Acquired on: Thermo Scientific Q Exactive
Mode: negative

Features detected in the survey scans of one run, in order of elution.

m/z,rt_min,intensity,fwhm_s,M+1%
215.051,1.89,1.4e5,14,-
162.940,1.89,1.4e5,10,-
198.904,1.89,1.2e5,5,-
367.358,1.89,1.1e5,6,-
169.021,1.89,1.0e5,5,-
418.325,1.89,9.5e4,12,-
352.213,1.89,9.5e4,11,-
295.264,1.89,9.2e4,3,-
148.970,1.89,8.4e4,66,-
247.181,1.89,8.3e4,9,-
303.233,1.89,8.0e4,4,-
329.270,1.89,8.0e4,3,-
161.914,1.89,8.0e4,8,-
290.070,1.89,7.6e4,4,-
232.171,1.89,7.0e4,12,-
353.342,1.89,7.0e4,5,-
325.311,1.89,6.9e4,4,-
239.092,1.89,6.7e4,11,-
117.046,1.89,6.5e4,18,-
193.090,1.89,6.4e4,4,-
103.920,1.89,6.1e4,5,-
307.077,1.89,5.4e4,9,-
195.077,1.89,5.2e4,15,-
225.007,1.89,4.6e4,6,-
186.103,1.89,4.6e4,16,-
337.311,1.89,4.6e4,4,-
322.123,1.89,4.4e4,8,-
219.875,1.89,3.8e4,9,-
195.906,1.89,3.8e4,6,-
152.043,1.89,3.6e4,5,-
511.472,1.90,2.8e5,2,-
253.217,1.90,2.1e5,3,-
279.233,1.90,1.6e5,3,-
357.149,1.90,1.6e5,3,-
266.187,1.90,1.4e5,12,-
178.087,1.90,1.1e5,5,-
195.139,1.90,7.9e4,11,-
86.025,1.90,7.6e4,10,-
277.144,1.90,7.2e4,4,-
207.139,1.90,7.0e4,8,-
119.008,1.90,6.9e4,76,-
267.233,1.90,6.1e4,2,-
194.082,1.90,5.5e4,14,-
81.046,1.90,4.6e4,13,-
190.016,1.90,4.3e4,24,-
239.176,1.90,3.8e4,9,-
240.160,1.90,3.5e4,12,-
236.105,1.91,2.8e5,2,-
221.155,1.91,2.4e5,2,-
191.108,1.91,2.3e5,4,-
269.139,1.91,2.2e5,4,-
215.015,1.91,2.0e5,3,-
253.123,1.91,1.9e5,2,-
249.150,1.91,1.7e5,4,-
123.056,1.91,1.4e5,4,-
234.150,1.91,1.2e5,4,-
301.238,1.91,1.1e5,3,-
187.097,1.91,1.1e5,4,-
179.071,1.91,1.1e5,3,-
154.994,1.91,9.7e4,2,-
243.160,1.91,8.6e4,3,-
295.228,1.91,8.6e4,2,-
217.012,1.91,8.6e4,2,-
220.147,1.91,8.3e4,2,-
184.098,1.91,7.9e4,2,-
137.072,1.91,7.6e4,3,-
225.150,1.91,7.0e4,3,-
369.301,1.91,6.9e4,3,-
245.139,1.91,6.9e4,4,-
341.269,1.91,6.0e4,2,-
287.150,1.91,5.1e4,6,-
236.165,1.91,5.0e4,4,-
223.134,1.91,4.9e4,5,-
231.124,1.91,4.8e4,5,-
329.183,1.91,4.2e4,12,-
243.124,1.91,4.2e4,8,-
168.066,1.91,4.0e4,5,-
225.113,1.91,3.9e4,3,-
165.067,1.91,3.5e4,7,-
173.118,1.92,2.6e5,2,-
210.150,1.92,2.5e5,2,-
209.155,1.92,2.0e5,2,-
241.181,1.92,2.0e5,2,-
129.092,1.92,1.9e5,41,-
87.020,1.92,1.8e5,4,-
185.118,1.92,1.7e5,4,-
270.171,1.92,1.6e5,2,-
159.103,1.92,1.6e5,4,-
241.145,1.92,1.6e5,4,-
309.171,1.92,1.5e5,2,-
149.061,1.92,1.5e5,4,-
313.238,1.92,1.4e5,3,-
110.976,1.92,1.4e5,8,-
145.087,1.92,1.3e5,4,-
285.207,1.92,1.3e5,2,-
215.165,1.92,1.3e5,3,-
171.066,1.92,1.3e5,4,-
193.108,1.92,1.2e5,3,-
270.207,1.92,1.2e5,2,-
164.035,1.92,1.2e5,3,-
229.144,1.92,1.0e5,2,-
257.176,1.92,1.0e5,2,-
177.092,1.92,9.8e4,7,-
313.181,1.92,9.3e4,2,-
126.936,1.92,9.1e4,2,-
259.118,1.92,9.0e4,4,-
215.129,1.92,8.6e4,2,-
201.113,1.92,8.2e4,4,-
273.134,1.92,8.1e4,3,-
287.223,1.92,8.1e4,2,-
165.055,1.92,7.9e4,4,-
128.933,1.92,6.8e4,2,-
201.077,1.92,6.4e4,6,-
154.990,1.92,6.1e4,2,-
197.082,1.92,5.9e4,4,-
257.139,1.92,5.1e4,5,-
169.050,1.92,3.5e4,3,-
105.960,1.92,3.1e4,10,-
87.045,1.93,1.8e5,64,-
167.071,1.93,7.1e4,7,-
105.954,1.93,6.6e4,27,-
187.061,1.93,4.2e4,13,-
140.963,1.94,1.2e5,16,-
114.056,1.94,4.3e4,41,-
173.045,1.95,3.7e4,14,-
88.999,1.95,2.7e4,8,-
119.077,1.96,1.6e5,9,-
142.996,1.97,1.1e5,30,-
215.092,1.97,6.5e4,12,-
270.942,1.97,6.1e4,27,-
144.975,1.97,4.9e4,28,-
322.967,1.97,3.3e4,26,-
305.172,1.97,3.1e4,8,-
103.004,1.97,3.0e4,33,-
120.987,1.97,2.8e4,44,-
105.046,1.98,3.1e4,42,-
280.957,1.98,3.0e4,27,-
313.909,1.98,2.7e4,24,-
162.960,1.99,1.4e5,28,-
188.939,1.99,1.0e5,27,-
203.023,1.99,1.0e5,37,-
172.958,1.99,6.1e4,30,-
132.868,1.99,3.5e4,6,-
237.077,1.99,3.2e4,5,-
124.004,1.99,2.8e4,31,-
138.988,1.99,2.7e4,29,-
157.994,2.00,2.8e4,32,-
100.986,2.01,4.6e4,29,-
141.071,2.02,1.1e5,10,-
159.015,2.02,3.5e4,28,-
120.017,2.02,2.7e4,29,-
176.817,2.03,4.2e4,19,-
104.035,2.03,2.9e4,27,-
232.082,2.03,2.8e4,22,-
224.763,2.06,5.8e4,8,-
220.767,2.06,3.4e4,7,-
141.914,2.06,3.3e4,7,-
260.830,2.06,3.1e4,5,-
162.920,2.06,2.9e4,7,-
119.050,2.06,2.8e4,5,-
178.844,2.07,4.1e4,6,-
171.848,2.07,3.1e4,11,-
301.981,2.07,2.8e4,27,-
169.849,2.08,8.7e4,10,-
222.765,2.08,7.8e4,8,-
167.851,2.08,6.8e4,9,-
156.005,2.08,4.5e4,41,-
180.842,2.08,4.4e4,7,-
143.912,2.08,4.0e4,7,-
223.919,2.08,3.3e4,27,-
331.959,2.08,3.2e4,26,-
236.992,2.08,2.8e4,26,-
262.828,2.08,2.7e4,6,-
160.922,2.09,2.9e4,6,-
251.935,2.09,2.8e4,25,-
140.964,2.10,9.6e4,8,-
105.955,2.10,5.4e4,16,-
106.025,2.12,5.2e4,7,-
178.815,2.14,5.4e4,18,-
148.063,2.14,4.2e4,45,-
207.945,2.15,2.0e5,28,-
246.981,2.15,1.1e5,28,-
132.982,2.15,1.0e5,30,-
249.956,2.15,1.0e5,28,-
228.160,2.15,8.7e4,27,-
135.956,2.15,5.9e4,28,-
299.006,2.15,5.7e4,28,-
128.072,2.15,3.1e4,28,-
314.946,2.16,9.3e4,40,-
202.026,2.16,8.6e4,41,-
283.028,2.16,7.0e4,28,-
202.029,2.16,4.4e4,39,-
143.915,2.17,1.1e5,34,-
228.932,2.17,6.3e4,27,-
240.964,2.17,3.7e4,28,-
91.030,2.17,3.3e4,11,-
222.915,2.17,3.3e4,27,-
204.913,2.17,2.8e4,27,-
252.930,2.18,1.6e5,28,-
85.004,2.18,4.8e4,70,-
143.035,2.18,2.9e4,33,-
147.066,2.18,2.7e4,26,-
204.970,2.19,1.7e5,28,-
118.993,2.19,1.7e5,2,-
273.917,2.19,5.4e4,28,-
127.997,2.19,4.6e4,35,-
235.974,2.19,4.0e4,39,-
263.012,2.19,3.8e4,28,-
286.974,2.19,3.8e4,27,-
381.009,2.19,2.7e4,24,-
286.906,2.20,3.0e4,25,-
159.965,2.20,2.8e4,27,-
185.963,2.21,4.1e4,27,-
120.020,2.21,3.0e4,23,-
90.971,2.22,9.7e4,29,-
156.943,2.24,2.7e4,25,-
101.981,2.25,1.7e5,31,-
146.909,2.25,3.1e4,2,-
292.923,2.26,6.9e4,28,-
147.023,2.26,5.2e4,21,-
313.946,2.26,2.7e4,22,-
174.992,2.27,1.8e5,31,-
183.984,2.27,1.2e5,29,-
235.953,2.27,3.9e4,34,-
134.973,2.27,3.1e4,27,-
358.894,2.27,2.7e4,24,-
184.968,2.27,2.6e4,18,-
177.967,2.28,6.5e4,29,-
286.003,2.28,3.8e4,26,-
228.969,2.28,3.3e4,24,-
247.937,2.28,3.2e4,25,-
220.944,2.28,2.9e4,25,-
180.038,2.28,2.8e4,28,-
147.946,2.29,4.3e4,27,-
118.993,2.30,1.6e5,4,-
146.908,2.30,6.4e4,6,-
267.900,2.30,3.3e4,28,-
365.031,2.30,2.9e4,24,-
140.963,2.31,1.1e5,5,-
105.954,2.31,6.0e4,5,-
91.030,2.31,3.4e4,7,-
85.974,2.31,3.2e4,21,-
278.000,2.31,2.7e4,27,-
145.971,2.33,9.3e4,30,-
176.983,2.33,6.8e4,45,-
223.020,2.34,2.8e5,30,-
337.908,2.34,4.2e4,28,-
92.011,2.34,4.2e4,44,-
119.077,2.35,1.7e5,5,-
141.071,2.35,1.2e5,7,-
256.995,2.35,8.8e4,28,-
165.041,2.35,8.3e4,24,-
289.948,2.35,4.5e4,28,-
259.970,2.35,3.5e4,27,-
304.086,2.35,3.3e4,26,-
201.020,2.35,3.3e4,27,-
166.984,2.35,3.1e4,40,-
241.899,2.35,3.0e4,15,-
283.931,2.35,3.0e4,26,-
97.066,2.36,5.5e4,18,-
133.051,2.36,4.5e4,37,-
141.030,2.36,3.9e4,47,-
95.980,2.36,3.8e4,29,-
214.145,2.36,3.4e4,19,-
268.904,2.36,3.4e4,27,-
135.045,2.37,1.5e5,36,-
147.023,2.38,4.9e4,11,-
91.030,2.38,3.1e4,5,-
136.863,2.38,3.0e4,16,-
225.911,2.40,7.8e4,5,-
180.926,2.40,7.3e4,4,-
214.880,2.40,7.2e4,6,-
289.902,2.40,4.2e4,4,-
222.937,2.40,4.1e4,5,-
217.878,2.40,3.3e4,6,-
204.924,2.41,7.7e4,5,-
156.965,2.41,6.3e4,4,-
198.975,2.41,3.1e4,2,-
285.126,2.41,3.0e4,5,-
108.937,2.41,2.9e4,4,-
206.921,2.41,2.8e4,3,-
118.994,2.42,1.6e5,12,-
247.892,2.42,6.1e4,5,-
105.954,2.42,6.0e4,11,-
198.892,2.42,5.6e4,3,-
74.962,2.42,5.3e4,5,-
174.986,2.42,4.0e4,38,-
200.889,2.42,3.9e4,3,-
192.856,2.42,3.5e4,3,-
118.952,2.42,3.3e4,6,-
132.921,2.42,3.2e4,3,-
262.883,2.42,3.1e4,2,-
195.933,2.42,3.1e4,5,-
140.964,2.43,1.0e5,9,-
153.922,2.43,8.5e4,5,-
177.905,2.43,7.8e4,3,-
141.868,2.43,7.4e4,5,-
220.873,2.43,6.9e4,4,-
105.955,2.43,5.7e4,8,-
150.948,2.43,4.8e4,4,-
179.955,2.43,3.3e4,11,-
147.024,2.43,3.1e4,4,-
225.926,2.44,1.5e5,10,-
118.993,2.44,1.5e5,6,-
218.875,2.44,1.1e5,4,-
140.963,2.44,1.1e5,5,-
159.879,2.44,8.7e4,5,-
218.877,2.44,7.7e4,4,-
198.907,2.44,6.7e4,7,-
130.992,2.44,6.2e4,17,-
161.876,2.44,5.5e4,5,-
277.067,2.44,5.3e4,6,-
143.865,2.44,5.2e4,4,-
212.887,2.44,5.1e4,5,-
235.864,2.44,4.7e4,4,-
214.884,2.44,4.6e4,4,-
295.820,2.44,4.5e4,2,-
237.861,2.44,4.1e4,5,-
197.048,2.44,3.5e4,19,-
273.932,2.44,3.1e4,4,-
185.865,2.44,3.0e4,2,-
155.920,2.44,2.8e4,3,-
132.868,2.45,2.0e5,14,-
134.865,2.45,1.4e5,15,-
193.854,2.45,1.1e5,7,-
136.863,2.45,6.1e4,8,-
179.903,2.45,6.0e4,6,-
268.801,2.45,5.1e4,8,-
179.842,2.45,4.9e4,8,-
177.845,2.45,4.9e4,8,-
312.908,2.45,4.1e4,6,-
293.823,2.45,3.4e4,4,-
91.030,2.45,3.4e4,11,-
145.864,2.45,3.2e4,5,-
167.836,2.46,1.0e5,4,-
143.868,2.46,8.3e4,6,-
218.006,2.46,7.3e4,41,-
145.865,2.46,6.3e4,6,-
106.025,2.46,5.2e4,11,-
119.077,2.47,1.8e5,9,-
196.811,2.47,1.4e5,6,-
169.833,2.47,1.0e5,7,-
125.900,2.47,9.9e4,24,-
141.071,2.47,9.8e4,14,-
156.866,2.47,8.7e4,6,-
128.901,2.47,8.1e4,5,-
125.899,2.47,7.9e4,16,-
206.974,2.47,7.0e4,8,-
210.842,2.47,5.6e4,8,-
213.880,2.47,5.1e4,6,-
208.845,2.47,5.1e4,6,-
154.934,2.47,4.8e4,8,-
171.832,2.47,4.2e4,8,-
127.897,2.47,3.7e4,22,-
158.015,2.47,3.1e4,5,-
259.118,2.47,3.0e4,5,-
191.858,2.48,2.4e5,6,-
123.902,2.48,2.2e5,25,-
150.887,2.48,1.4e5,8,-
250.048,2.48,1.2e5,5,-
152.884,2.48,1.2e5,8,-
157.862,2.48,1.1e5,6,-
173.885,2.48,8.8e4,7,-
176.836,2.48,8.7e4,4,-
252.045,2.48,7.5e4,5,-
212.943,2.48,6.7e4,4,-
282.984,2.48,4.7e4,6,-
144.111,2.48,2.9e4,16,-
225.026,2.49,2.3e5,5,-
213.951,2.49,1.1e5,5,-
163.955,2.49,4.8e4,3,-
246.913,2.49,4.6e4,6,-
266.804,2.49,3.5e4,6,-
112.923,2.49,3.3e4,3,-
340.943,2.49,3.1e4,6,-
139.023,2.49,3.0e4,43,-
118.993,2.50,1.7e5,4,-
154.869,2.50,1.4e5,6,-
191.857,2.50,1.2e5,6,-
158.847,2.50,9.6e4,15,-
183.927,2.50,8.0e4,4,-
151.874,2.50,6.7e4,5,-
157.976,2.50,6.1e4,5,-
203.799,2.50,5.5e4,6,-
166.833,2.50,5.2e4,7,-
110.926,2.50,5.0e4,6,-
175.840,2.50,4.8e4,2,-
99.962,2.50,4.7e4,6,-
195.723,2.50,4.4e4,5,-
138.890,2.50,4.3e4,6,-
276.931,2.50,4.2e4,7,-
278.975,2.50,4.1e4,4,-
173.842,2.50,4.1e4,3,-
280.987,2.50,4.1e4,5,-
211.847,2.50,4.0e4,4,-
329.152,2.50,3.9e4,5,-
184.846,2.50,3.8e4,4,-
244.916,2.50,3.6e4,8,-
220.082,2.50,3.5e4,41,-
319.056,2.50,3.4e4,3,-
